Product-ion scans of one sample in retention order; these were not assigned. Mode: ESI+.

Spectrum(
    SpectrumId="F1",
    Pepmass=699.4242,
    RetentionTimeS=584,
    ions={
    287.1422: 5.9,
    305.1568: 9.3,
    309.2784: 100.0,
    310.2801: 16.0,
    311.2912: 6.4,
    393.2196: 5.9,
    407.3013: 7.5,
    696.2398: 13.9,
    697.2345: 15.8,
    699.4257: 21.0
}
)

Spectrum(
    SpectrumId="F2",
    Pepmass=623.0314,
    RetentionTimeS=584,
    ions={
    331.9532: 10.9,
    393.9712: 24.5,
    413.9773: 15.0,
    415.9729: 13.6,
    455.9869: 16.7,
    475.9950: 20.8,
    477.9890: 33.7,
    540.0062: 100.0,
    558.0172: 31.0,
    623.0318: 94.3
}
)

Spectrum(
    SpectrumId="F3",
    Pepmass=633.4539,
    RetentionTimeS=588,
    ions={
    132.1009: 3.7,
    226.0098: 3.2,
    229.1507: 3.2,
    231.0954: 4.5,
    301.0515: 3.1,
    301.1191: 3.1,
    309.2768: 3.5,
    311.2917: 3.3,
    355.0685: 3.2,
    633.4519: 100.0
}
)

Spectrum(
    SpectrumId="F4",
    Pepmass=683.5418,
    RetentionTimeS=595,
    ions={
    353.2661: 100.0,
    354.2712: 24.5,
    495.2625: 4.8,
    551.3254: 7.8,
    552.3306: 5.4,
    608.3862: 4.3,
    664.4527: 5.2
}
)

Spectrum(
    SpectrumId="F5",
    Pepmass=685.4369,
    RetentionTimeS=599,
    ions={
    174.9705: 2.4,
    230.1104: 2.7,
    243.1321: 2.2,
    282.2850: 2.1,
    299.3015: 2.5,
    309.2760: 2.3,
    353.2647: 3.4,
    360.0435: 2.2,
    497.2697: 2.5,
    685.4366: 100.0
}
)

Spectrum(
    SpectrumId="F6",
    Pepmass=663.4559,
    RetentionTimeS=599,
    ions={
    439.2066: 30.3,
    440.2055: 13.2,
    495.2666: 100.0,
    496.2670: 28.8,
    551.3296: 61.7,
    552.3308: 17.0,
    553.3307: 5.0,
    607.3925: 16.0,
    608.3915: 9.4,
    663.4566: 10.9
}
)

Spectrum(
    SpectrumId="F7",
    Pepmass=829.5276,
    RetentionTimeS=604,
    ions={
    165.1120: 1.1,
    166.0492: 0.6,
    188.0960: 0.6,
    267.1232: 0.7,
    309.2822: 3.5,
    310.2818: 4.5,
    312.2813: 0.7,
    673.0611: 0.8,
    827.9723: 0.7,
    829.5280: 100.0
}
)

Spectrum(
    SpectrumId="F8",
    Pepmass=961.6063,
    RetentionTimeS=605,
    ions={
    244.1360: 1.8,
    283.2601: 2.3,
    309.2790: 19.3,
    310.2803: 13.5,
    311.2866: 2.6,
    342.1887: 1.4,
    353.2982: 1.4,
    475.0171: 1.3,
    536.8163: 1.7,
    961.6048: 100.0
}
)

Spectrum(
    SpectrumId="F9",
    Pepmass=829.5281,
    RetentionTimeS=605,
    ions={
    283.2636: 0.8,
    309.2793: 5.0,
    310.2806: 4.5,
    311.2872: 1.1,
    829.5281: 100.0
}
)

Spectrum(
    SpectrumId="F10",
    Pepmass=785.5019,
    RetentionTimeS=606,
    ions={
    124.0873: 2.2,
    309.2776: 3.3,
    310.2820: 2.2,
    311.2795: 0.8,
    785.5013: 100.0
}
)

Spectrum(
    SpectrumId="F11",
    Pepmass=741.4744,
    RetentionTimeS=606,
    ions={
    109.1018: 0.5,
    132.1027: 1.5,
    283.2642: 1.0,
    299.0633: 0.7,
    309.2771: 2.7,
    310.2824: 2.2,
    311.2893: 0.9,
    355.0725: 0.6,
    741.4758: 100.0
}
)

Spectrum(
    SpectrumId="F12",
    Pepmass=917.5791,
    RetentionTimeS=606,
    ions={
    177.1111: 2.2,
    247.9855: 1.1,
    309.2774: 21.6,
    310.2807: 11.6,
    311.2856: 3.4,
    354.3129: 1.3,
    381.2910: 1.2,
    392.1664: 1.1,
    441.3712: 1.4,
    917.5760: 100.0
}
)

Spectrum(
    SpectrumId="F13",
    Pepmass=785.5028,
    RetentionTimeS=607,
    ions={
    124.0859: 1.8,
    283.2606: 1.1,
    309.2781: 2.3,
    310.2798: 3.3,
    311.2846: 1.2,
    503.2480: 0.5,
    785.5013: 100.0
}
)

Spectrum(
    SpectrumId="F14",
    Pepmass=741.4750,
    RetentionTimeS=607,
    ions={
    111.1160: 0.6,
    132.0988: 0.6,
    283.2641: 1.7,
    284.2701: 0.6,
    309.2782: 1.8,
    310.2845: 1.6,
    311.2838: 1.0,
    459.2139: 0.8,
    739.5137: 0.7,
    741.4744: 100.0
}
)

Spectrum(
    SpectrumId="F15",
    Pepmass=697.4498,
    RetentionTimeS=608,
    ions={
    282.2813: 1.4,
    283.2628: 2.0,
    309.2795: 1.6,
    310.2849: 1.3,
    310.3095: 1.5,
    311.2799: 1.2,
    327.3424: 0.9,
    453.1943: 1.1,
    567.1967: 0.9,
    697.4490: 100.0
}
)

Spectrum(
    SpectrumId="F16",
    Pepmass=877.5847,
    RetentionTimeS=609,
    ions={
    177.1106: 0.8,
    237.0797: 0.9,
    309.2777: 11.2,
    310.2823: 8.2,
    311.2812: 2.0,
    354.3121: 0.8,
    873.5519: 4.9,
    874.5613: 5.1,
    875.5677: 2.1,
    877.5854: 100.0
}
)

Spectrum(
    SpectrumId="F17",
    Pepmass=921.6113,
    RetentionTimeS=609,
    ions={
    133.0852: 1.7,
    177.1076: 1.2,
    309.2793: 14.6,
    310.2832: 10.3,
    311.2869: 2.3,
    355.0697: 0.8,
    917.5807: 4.7,
    918.5887: 4.8,
    919.5925: 2.3,
    921.6115: 100.0
}
)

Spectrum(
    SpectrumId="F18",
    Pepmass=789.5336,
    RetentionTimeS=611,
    ions={
    124.0853: 0.7,
    309.2777: 5.9,
    310.2833: 6.4,
    311.2859: 1.5,
    785.5024: 1.7,
    786.5027: 2.7,
    787.5070: 1.1,
    789.5328: 100.0
}
)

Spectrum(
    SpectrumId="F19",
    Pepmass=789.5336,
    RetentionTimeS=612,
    ions={
    177.1091: 0.6,
    309.2802: 6.6,
    310.2820: 4.2,
    311.2843: 2.0,
    785.5026: 0.9,
    786.5143: 1.1,
    787.5090: 0.7,
    789.5322: 100.0
}
)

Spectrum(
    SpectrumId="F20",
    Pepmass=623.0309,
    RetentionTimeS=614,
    ions={
    331.9525: 12.0,
    393.9699: 20.4,
    413.9774: 13.0,
    415.9744: 13.6,
    455.9873: 17.9,
    475.9945: 22.6,
    477.9899: 33.6,
    540.0065: 97.0,
    558.0164: 31.4,
    623.0325: 100.0
}
)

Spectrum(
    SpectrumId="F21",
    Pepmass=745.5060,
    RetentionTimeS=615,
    ions={
    309.2780: 5.9,
    310.2806: 6.4,
    311.2855: 2.2,
    741.4846: 0.8,
    742.4810: 0.9,
    745.5065: 100.0
}
)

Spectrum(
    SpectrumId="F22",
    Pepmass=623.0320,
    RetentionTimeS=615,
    ions={
    393.9707: 23.7,
    413.9762: 12.5,
    415.9721: 14.2,
    455.9856: 19.3,
    475.9933: 21.1,
    477.9887: 39.0,
    540.0054: 100.0,
    541.0080: 11.5,
    558.0172: 32.5,
    623.0309: 94.8
}
)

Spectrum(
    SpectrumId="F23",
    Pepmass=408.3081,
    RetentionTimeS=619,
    ions={
    150.0898: 15.6,
    164.1051: 9.1,
    178.1203: 26.5,
    192.1379: 11.0,
    206.1521: 13.2,
    221.1740: 9.1,
    248.1660: 15.4,
    250.1771: 100.0,
    251.1794: 12.5,
    266.1735: 24.6
}
)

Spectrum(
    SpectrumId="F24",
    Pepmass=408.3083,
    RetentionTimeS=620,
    ions={
    108.0411: 9.8,
    150.0893: 18.2,
    164.1049: 34.1,
    178.1201: 26.3,
    192.1363: 16.5,
    206.1518: 32.8,
    248.1623: 13.9,
    250.1776: 100.0,
    251.1795: 16.0,
    266.1725: 25.4
}
)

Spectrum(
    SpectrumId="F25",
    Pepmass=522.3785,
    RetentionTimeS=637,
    ions={
    132.1001: 10.1,
    149.0230: 100.0,
    150.0260: 11.1,
    167.0324: 5.4
}
)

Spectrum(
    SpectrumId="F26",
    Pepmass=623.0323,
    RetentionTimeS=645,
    ions={
    393.9707: 23.3,
    413.9766: 13.7,
    415.9720: 12.7,
    455.9866: 22.0,
    475.9941: 23.2,
    477.9886: 39.7,
    540.0060: 100.0,
    541.0097: 11.2,
    558.0185: 32.5,
    623.0301: 95.9
}
)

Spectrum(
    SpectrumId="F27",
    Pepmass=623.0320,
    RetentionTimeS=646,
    ions={
    393.9721: 19.7,
    413.9748: 15.3,
    415.9707: 18.0,
    455.9882: 15.2,
    475.9937: 19.9,
    477.9883: 38.7,
    540.0056: 94.9,
    541.0086: 10.0,
    558.0173: 30.4,
    623.0327: 100.0
}
)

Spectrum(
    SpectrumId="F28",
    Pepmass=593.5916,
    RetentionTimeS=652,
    ions={
    149.0909: 4.3,
    182.0412: 5.3,
    189.1227: 4.8,
    309.3253: 15.6,
    310.3113: 100.0,
    311.3163: 23.1,
    327.3356: 27.1,
    338.3401: 8.3,
    386.1918: 4.3,
    411.1115: 8.2
}
)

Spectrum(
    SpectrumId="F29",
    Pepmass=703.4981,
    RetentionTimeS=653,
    ions={
    196.9729: 5.2,
    226.0053: 5.8,
    299.0544: 13.6,
    312.2930: 9.3,
    313.3057: 6.6,
    355.0765: 6.7,
    359.0297: 9.8,
    431.0823: 5.2,
    469.3548: 6.9,
    703.4943: 100.0
}
)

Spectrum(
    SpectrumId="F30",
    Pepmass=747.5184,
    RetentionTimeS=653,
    ions={
    158.0322: 3.8,
    168.9396: 3.7,
    182.0479: 3.9,
    247.9888: 4.0,
    282.1163: 3.7,
    288.0967: 3.9,
    312.3026: 7.3,
    745.4883: 3.7,
    747.5223: 100.0
}
)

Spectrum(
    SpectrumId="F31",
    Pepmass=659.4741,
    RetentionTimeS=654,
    ions={
    124.0835: 4.0,
    210.1093: 3.0,
    226.0133: 4.0,
    229.1331: 3.0,
    268.1213: 3.4,
    287.1476: 2.9,
    399.3294: 3.1,
    426.1938: 2.9,
    657.5020: 3.9,
    659.4708: 100.0
}
)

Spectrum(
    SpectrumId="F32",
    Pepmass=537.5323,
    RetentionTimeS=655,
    ions={
    281.2954: 21.4,
    282.2792: 100.0,
    283.2818: 21.5,
    299.3075: 16.4
}
)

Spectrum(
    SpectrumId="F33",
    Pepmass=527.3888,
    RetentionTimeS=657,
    ions={
    120.0861: 5.4,
    154.0496: 4.6,
    176.0716: 4.5,
    182.0435: 10.1,
    243.1202: 5.7,
    257.1343: 4.6,
    283.2664: 4.8,
    525.2949: 5.2,
    525.6024: 4.6,
    527.3925: 100.0
}
)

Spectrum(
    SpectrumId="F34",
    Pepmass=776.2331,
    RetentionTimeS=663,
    ions={
    223.0630: 46.1,
    285.0089: 21.5,
    299.0610: 69.4,
    355.0716: 100.0,
    356.0709: 42.1,
    359.0281: 52.2,
    360.0298: 19.1,
    371.1006: 31.6,
    373.0851: 22.3,
    429.0879: 19.7
}
)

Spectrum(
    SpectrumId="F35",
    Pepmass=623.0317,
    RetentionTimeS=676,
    ions={
    331.9583: 12.3,
    393.9706: 24.9,
    413.9743: 12.4,
    415.9736: 13.5,
    455.9879: 21.4,
    475.9914: 25.9,
    477.9879: 35.6,
    540.0052: 100.0,
    558.0182: 30.4,
    623.0322: 80.7
}
)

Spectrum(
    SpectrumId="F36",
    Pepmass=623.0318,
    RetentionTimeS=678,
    ions={
    351.9632: 12.2,
    393.9722: 24.3,
    413.9754: 17.5,
    455.9880: 22.4,
    475.9944: 20.5,
    477.9868: 37.2,
    540.0071: 84.6,
    541.0129: 12.7,
    558.0195: 31.4,
    623.0319: 100.0
}
)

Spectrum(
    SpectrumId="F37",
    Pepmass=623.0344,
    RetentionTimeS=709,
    ions={
    393.9742: 18.6,
    413.9826: 19.2,
    415.9711: 17.8,
    455.9847: 23.1,
    475.9873: 16.0,
    477.9866: 49.5,
    540.0054: 96.6,
    541.0107: 17.2,
    558.0242: 23.3,
    623.0340: 100.0
}
)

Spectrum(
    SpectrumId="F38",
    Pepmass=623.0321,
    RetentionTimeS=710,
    ions={
    331.9554: 19.9,
    393.9680: 30.0,
    413.9786: 17.9,
    415.9730: 17.4,
    455.9859: 15.1,
    475.9934: 17.4,
    477.9897: 34.1,
    540.0078: 100.0,
    558.0200: 25.9,
    623.0314: 70.8
}
)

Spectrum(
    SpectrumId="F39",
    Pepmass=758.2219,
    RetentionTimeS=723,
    ions={
    167.0553: 35.7,
    225.0431: 24.6,
    239.0948: 42.6,
    299.0624: 100.0,
    300.0622: 24.2,
    355.0716: 19.8,
    359.0296: 46.2,
    360.0285: 15.0,
    415.0387: 24.2,
    429.0922: 20.5
}
)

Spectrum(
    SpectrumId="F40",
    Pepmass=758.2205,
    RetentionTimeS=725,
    ions={
    167.0560: 49.1,
    225.0420: 34.3,
    239.0952: 45.7,
    299.0622: 100.0,
    300.0619: 27.2,
    355.0720: 28.1,
    359.0292: 68.6,
    360.0285: 16.1,
    415.0370: 33.0,
    429.0871: 16.8
}
)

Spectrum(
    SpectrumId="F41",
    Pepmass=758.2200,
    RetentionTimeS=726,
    ions={
    167.0545: 47.1,
    225.0424: 21.5,
    239.0955: 36.8,
    299.0622: 100.0,
    300.0636: 23.8,
    301.0598: 13.1,
    355.0701: 29.7,
    359.0297: 48.9,
    360.0288: 15.5,
    415.0375: 23.4
}
)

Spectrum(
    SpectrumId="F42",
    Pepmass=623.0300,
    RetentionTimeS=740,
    ions={
    226.0067: 18.1,
    329.9590: 15.8,
    393.9744: 32.5,
    415.9751: 28.1,
    475.9935: 39.2,
    477.9886: 34.3,
    540.0037: 97.9,
    541.0123: 19.6,
    558.0178: 21.0,
    623.0351: 100.0
}
)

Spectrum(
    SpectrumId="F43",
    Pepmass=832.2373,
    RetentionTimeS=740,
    ions={
    167.0610: 15.2,
    221.0839: 14.5,
    225.0404: 27.6,
    239.0960: 63.2,
    240.0984: 14.4,
    299.0616: 66.2,
    355.0712: 100.0,
    356.0695: 32.4,
    357.0658: 18.6,
    359.0306: 18.7
}
)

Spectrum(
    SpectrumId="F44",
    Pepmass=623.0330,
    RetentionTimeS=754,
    ions={
    383.0214: 14.2,
    393.9712: 16.0,
    411.9845: 14.8,
    415.9788: 17.9,
    475.9931: 18.4,
    477.9922: 34.6,
    540.0042: 100.0,
    541.0131: 20.6,
    558.0216: 29.7,
    623.0308: 84.4
}
)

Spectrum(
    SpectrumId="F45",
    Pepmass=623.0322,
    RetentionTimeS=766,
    ions={
    290.9320: 29.1,
    353.9566: 37.6,
    393.9671: 46.1,
    455.9829: 31.1,
    476.0022: 43.2,
    477.9885: 63.6,
    540.0071: 96.7,
    541.0103: 35.6,
    558.0259: 39.2,
    623.0314: 100.0
}
)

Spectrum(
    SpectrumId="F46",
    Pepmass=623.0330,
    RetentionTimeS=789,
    ions={
    393.9718: 23.4,
    413.9763: 14.7,
    415.9720: 11.9,
    455.9861: 18.9,
    475.9940: 22.2,
    477.9884: 39.9,
    540.0051: 100.0,
    541.0090: 10.8,
    558.0168: 30.0,
    623.0334: 92.2
}
)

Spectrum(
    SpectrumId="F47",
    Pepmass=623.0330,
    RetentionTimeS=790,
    ions={
    331.9543: 12.3,
    393.9689: 19.4,
    413.9770: 13.6,
    415.9724: 14.9,
    455.9882: 20.4,
    475.9937: 20.7,
    477.9894: 39.1,
    540.0060: 100.0,
    558.0172: 30.7,
    623.0312: 98.7
}
)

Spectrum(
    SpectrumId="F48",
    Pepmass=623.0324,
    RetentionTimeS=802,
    ions={
    331.9549: 11.7,
    393.9706: 22.3,
    413.9768: 13.5,
    415.9724: 14.8,
    455.9886: 20.6,
    475.9932: 24.3,
    477.9896: 41.3,
    540.0058: 98.6,
    558.0173: 35.1,
    623.0325: 100.0
}
)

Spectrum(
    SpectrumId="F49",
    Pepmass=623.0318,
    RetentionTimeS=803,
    ions={
    393.9700: 22.4,
    413.9769: 13.6,
    415.9727: 12.6,
    455.9864: 18.8,
    475.9931: 19.4,
    477.9889: 40.2,
    540.0062: 98.1,
    541.0074: 11.0,
    558.0168: 29.9,
    623.0316: 100.0
}
)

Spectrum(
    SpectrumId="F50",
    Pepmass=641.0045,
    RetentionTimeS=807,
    ions={
    172.0400: 14.9,
    217.0937: 18.2,
    306.9842: 13.6,
    400.3222: 13.9,
    509.0884: 15.1,
    583.0210: 14.4,
    602.0226: 100.0,
    603.0278: 42.8,
    622.0343: 43.5,
    623.0263: 13.6
}
)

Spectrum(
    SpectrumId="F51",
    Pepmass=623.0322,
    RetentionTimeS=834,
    ions={
    393.9702: 24.1,
    413.9770: 15.1,
    415.9716: 14.5,
    455.9876: 20.9,
    475.9936: 24.2,
    477.9897: 38.6,
    540.0056: 100.0,
    541.0085: 12.7,
    558.0159: 33.1,
    623.0322: 99.5
}
)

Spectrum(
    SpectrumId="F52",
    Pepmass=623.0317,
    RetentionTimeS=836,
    ions={
    393.9699: 21.2,
    413.9761: 14.5,
    415.9721: 13.5,
    455.9874: 20.9,
    475.9933: 23.2,
    477.9892: 40.7,
    540.0054: 100.0,
    541.0068: 12.4,
    558.0162: 33.6,
    623.0321: 98.4
}
)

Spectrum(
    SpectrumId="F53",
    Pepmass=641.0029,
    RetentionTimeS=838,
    ions={
    319.1409: 15.7,
    388.9683: 14.9,
    423.0298: 12.0,
    432.2962: 15.7,
    436.9836: 12.0,
    486.9189: 11.8,
    493.1576: 15.4,
    582.0200: 18.8,
    602.0236: 100.0,
    603.0261: 14.4
}
)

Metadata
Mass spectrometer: maXis
Sample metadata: medium: BHI broth, anaerobic; time: day 6; extract: methanol-water (4:1); run type: medium control
Study: C.acnes and S.aureus BHI coculture
Keywords: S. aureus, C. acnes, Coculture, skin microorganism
